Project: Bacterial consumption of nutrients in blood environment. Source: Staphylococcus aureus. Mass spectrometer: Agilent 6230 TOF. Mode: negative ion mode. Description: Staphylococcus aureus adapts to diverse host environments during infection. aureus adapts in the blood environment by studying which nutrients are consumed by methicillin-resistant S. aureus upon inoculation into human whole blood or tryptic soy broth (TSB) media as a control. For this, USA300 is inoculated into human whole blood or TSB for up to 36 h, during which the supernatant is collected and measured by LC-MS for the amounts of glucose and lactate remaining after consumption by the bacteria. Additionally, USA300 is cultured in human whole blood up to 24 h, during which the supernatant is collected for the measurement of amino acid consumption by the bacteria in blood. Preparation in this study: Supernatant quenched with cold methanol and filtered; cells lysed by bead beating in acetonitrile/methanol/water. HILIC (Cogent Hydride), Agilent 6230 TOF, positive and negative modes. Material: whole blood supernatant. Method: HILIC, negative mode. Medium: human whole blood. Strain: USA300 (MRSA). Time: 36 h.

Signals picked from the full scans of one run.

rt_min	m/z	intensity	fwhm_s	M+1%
4.68	285.052	2.4e4	8	-
4.68	383.032	1.3e4	8	-
4.68	295.905	1.0e4	19	-
4.68	337.926	9.2e3	43	-
4.68	351.056	8.8e3	56	-
4.68	348.078	8.3e3	10	-
4.68	174.981	7.7e3	4	-
4.68	378.102	7.6e3	16	-
4.68	332.116	7.0e3	9	-
4.68	348.160	6.8e3	8	-
4.68	325.076	6.4e3	7	-
4.69	343.099	1.3e4	10	-
4.69	252.017	1.2e4	9	-
4.69	189.996	9.4e3	9	-
4.69	286.139	8.1e3	34	-
4.71	368.918	3.0e4	28	20
4.71	314.099	2.6e4	6	-
4.71	261.074	2.3e4	11	-
4.71	280.102	2.1e4	19	-
4.71	136.886	1.6e4	40	-
4.71	461.214	1.6e4	31	-
4.71	488.231	1.3e4	7	-
4.71	259.127	1.0e4	10	-
4.71	425.172	1.0e4	5	-
4.71	148.971	1.0e4	6	-
4.73	292.138	3.3e4	9	-
4.73	275.086	2.3e4	4	-
4.73	203.066	1.7e4	5	-
4.73	425.236	1.7e4	10	-
4.73	164.070	1.5e4	7	-
4.73	278.119	9.7e3	6	-
4.73	219.063	9.3e3	8	-
4.73	302.062	8.9e3	12	-
4.74	360.987	3.3e4	23	-
4.74	334.929	2.9e4	22	-
4.74	136.861	2.4e4	44	-
4.74	286.952	2.4e4	28	-
4.74	189.051	8.0e3	4	-
4.76	224.950	3.0e4	58	-
4.76	222.950	2.4e4	45	-
